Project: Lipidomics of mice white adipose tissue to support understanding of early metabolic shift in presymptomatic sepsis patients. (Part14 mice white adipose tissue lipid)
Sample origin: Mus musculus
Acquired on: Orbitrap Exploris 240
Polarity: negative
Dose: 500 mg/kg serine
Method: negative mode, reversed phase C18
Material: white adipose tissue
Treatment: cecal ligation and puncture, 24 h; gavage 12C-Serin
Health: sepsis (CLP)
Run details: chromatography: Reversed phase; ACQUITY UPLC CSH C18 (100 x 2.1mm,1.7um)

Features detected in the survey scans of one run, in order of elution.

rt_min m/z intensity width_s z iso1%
3.77 843.148 2.9e5 6 1 63
3.77 773.069 2.8e5 5 1 69
3.77 841.172 2.8e5 3 1 37
3.77 773.143 2.7e5 5 1 68
3.77 765.154 2.3e5 3 - -
3.77 813.104 1.9e5 5 1 70
3.77 502.859 1.7e5 9 - -
3.77 868.129 1.6e5 6 - -
3.77 227.497 1.6e5 6 - -
3.78 845.014 6.1e5 7 - -
3.78 878.076 4.5e5 5 1 57
3.78 447.064 3.3e5 3 1 35
3.78 896.082 3.0e5 5 1 60
3.78 754.177 3.0e5 5 - -
3.78 849.123 2.9e5 5 1 70
3.78 709.169 2.8e5 3 1 46
3.78 886.053 2.6e5 6 1 76
3.78 798.166 2.5e5 4 - -
3.78 783.096 2.3e5 5 1 76
3.78 764.157 2.1e5 4 - -
3.78 855.051 2.0e5 6 1 63
3.78 771.146 1.9e5 5 1 71
3.78 812.104 1.9e5 4 - -
3.78 445.085 1.6e5 5 - -
3.78 1419.268 1.6e5 3 - -
3.78 638.834 1.5e5 6 - -
3.78 854.045 1.5e5 6 - -
3.78 507.121 1.5e5 5 - -
3.78 1455.245 1.4e5 3 - -
3.78 837.053 1.3e5 5 - -
3.78 227.491 1.1e5 5 - -
3.78 299.044 9.3e4 3 - -
3.79 806.042 3.8e5 6 1 78
3.79 817.071 3.1e5 6 - -
3.79 841.071 1.9e5 8 - -
3.79 201.071 1.7e5 5 - -
3.79 862.072 1.2e5 8 - -
3.79 790.176 1.2e5 5 - -
3.79 817.149 1.1e5 5 - -
3.79 234.761 9.1e4 17 - -
3.80 831.044 5.1e5 7 1 74
3.80 834.041 2.6e5 7 1 69
3.80 645.130 1.4e5 4 - -
3.80 279.233 9.8e4 51 - -
3.81 725.121 6.1e5 5 1 69
3.81 867.128 2.6e5 7 - -
3.81 850.006 2.3e5 7 - -
3.81 669.120 1.9e5 3 - -
3.81 647.128 1.5e5 3 - -
3.81 670.121 1.5e5 3 1 61
3.81 1346.242 1.4e5 3 1 108
3.81 852.045 1.4e5 4 1 85
3.82 754.075 5.8e5 5 1 57
3.82 734.018 5.7e5 4 1 63
3.83 578.141 1.2e5 5 1 34
3.90 784.068 4.3e5 4 1 67
3.90 774.039 3.5e5 4 1 73
3.90 755.115 2.5e5 4 1 56
3.91 595.101 4.9e5 4 1 52
3.91 448.099 1.2e5 5 - -
3.91 721.126 9.3e4 3 1 67
3.92 444.105 4.4e5 5 1 24
3.94 209.834 1.7e5 13 - -
3.94 418.071 1.2e5 11 1 23
3.94 492.109 1.1e5 12 1 31
3.94 201.802 9.1e4 12 - -
3.95 504.135 1.3e5 13 1 25
3.96 715.125 3.1e5 7 1 61
3.96 341.049 2.1e5 13 1 15
3.96 261.892 2.0e5 12 - -
3.96 263.889 1.3e5 13 - -
3.96 783.113 9.6e4 6 1 61
3.98 207.837 4.8e5 13 - -
3.98 205.840 4.7e5 13 - -
3.98 299.002 1.8e5 14 - -
3.98 303.939 1.2e5 12 - -
3.98 313.968 9.9e4 13 - -
3.98 839.990 9.1e4 4 1 72
3.99 416.074 1.4e5 11 - -
4.00 570.153 6.4e5 3 1 33
4.01 590.210 2.7e5 5 1 29
4.01 574.147 1.9e5 3 1 36
4.01 584.177 8.9e4 4 - -
4.03 818.447 1.9e5 3 1 56
4.04 729.177 4.5e5 11 1 68
4.04 671.098 4.0e5 4 1 63
4.04 413.195 1.4e5 6 - -
4.04 387.097 1.3e5 11 - -
4.04 745.138 9.3e4 4 - -
4.04 541.016 9.1e4 9 - -
4.04 371.901 9.0e4 11 - -
4.05 202.079 7.1e5 9 1 10
4.05 283.264 5.9e5 4 1 24
4.05 692.400 5.8e5 3 1 41
4.05 803.105 5.4e5 5 1 75
4.05 474.192 5.2e5 5 1 26
4.05 504.116 4.8e5 5 1 28
4.05 445.238 4.6e5 5 1 21
4.05 641.106 4.4e5 5 1 50
4.05 702.429 3.5e5 4 1 42
